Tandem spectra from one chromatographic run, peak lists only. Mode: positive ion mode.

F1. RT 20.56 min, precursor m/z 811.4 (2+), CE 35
666.1=16
667.1=4
679.8=24
680.5=39
722.7=13
727.7=6
736.6=100
737.6=20
788.1=17
789.1=6
793.8=7
1065.5=8
1066.5=4
1164.6=21
1165.6=13
1166.7=4
1221.7=9
1222.6=5

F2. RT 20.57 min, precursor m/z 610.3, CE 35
195.1=19
236.2=10
365.3=16
368.3=11
397.3=99
398.3=26
399.2=5
434.2=5
436.2=13
448.3=100
449.2=23
450.4=4
577.3=23
578.4=7
591.4=4
592.4=4

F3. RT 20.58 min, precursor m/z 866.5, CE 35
412.5=18
720.5=100
721.5=37
722.5=11

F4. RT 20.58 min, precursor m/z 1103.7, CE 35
339.4=6
485.3=12
486.3=17
536.4=8
607.2=15
608.3=4
647.3=30
648.4=12
665.3=100
666.4=48
667.3=4
834.3=8
835.2=4
859.5=7
892.5=10
893.4=11
1043.4=36
1044.5=18
1045.5=9
1083.5=23
1084.6=23

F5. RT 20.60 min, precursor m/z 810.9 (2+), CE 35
666.1=21
667.1=7
680.1=82
681.1=13
722.4=11
723.1=12
727.8=6
728.6=4
736.7=100
737.6=21
788.2=17
788.9=4
793.3=14
994.5=6
1065.5=7
1066.5=5
1164.6=21
1165.6=14
1166.7=7
1221.6=10
1222.6=7

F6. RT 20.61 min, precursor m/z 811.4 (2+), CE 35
665.8=9
666.5=15
680.1=50
681.1=11
722.7=15
727.7=6
736.6=100
737.6=21
788.1=15
789.1=8
793.2=10
794.2=5
1065.6=7
1066.5=5
1164.6=20
1165.7=13
1221.7=9

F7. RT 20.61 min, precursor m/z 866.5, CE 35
412.4=24
413.5=7
720.5=100
721.5=51
722.7=9

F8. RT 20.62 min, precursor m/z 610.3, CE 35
195.1=17
236.1=9
365.3=15
366.2=5
368.4=11
397.2=100
398.3=26
399.4=6
436.2=13
448.3=95
449.3=22
450.4=5
577.3=22
578.3=12

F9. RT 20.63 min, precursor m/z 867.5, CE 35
412.5=20
413.5=6
720.5=100
721.6=36
722.6=10

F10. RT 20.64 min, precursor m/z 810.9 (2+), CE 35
666.1=17
680.1=55
681.1=9
722.6=14
723.5=4
727.8=7
736.7=100
737.6=22
788.2=18
789.3=5
793.5=7
1065.5=7
1066.5=5
1164.6=19
1165.6=12
1166.7=5
1221.6=6

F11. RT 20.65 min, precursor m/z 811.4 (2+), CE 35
666.2=16
680.1=63
681.1=14
722.4=8
723.1=11
727.7=8
736.7=100
737.6=23
788.2=17
789.2=4
793.1=4
793.7=9
1065.5=8
1066.5=4
1164.6=17
1165.5=8
1166.6=4
1221.6=6
1222.6=5

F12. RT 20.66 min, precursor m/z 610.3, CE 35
195.1=17
236.2=8
365.2=12
368.2=8
396.4=8
397.3=90
398.3=22
434.2=4
436.2=16
437.3=4
448.2=100
449.3=24
450.3=5
577.4=28
578.3=8

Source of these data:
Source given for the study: Solanum melongena
Mass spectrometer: LTQ-FT (Thermo Fisher Scientific)
Run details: cultivar: Senryounigou; tissue: flesh of fruit; organism: Solanum melongena
Project: Comparison of metabolites among eggplant fruit tissues
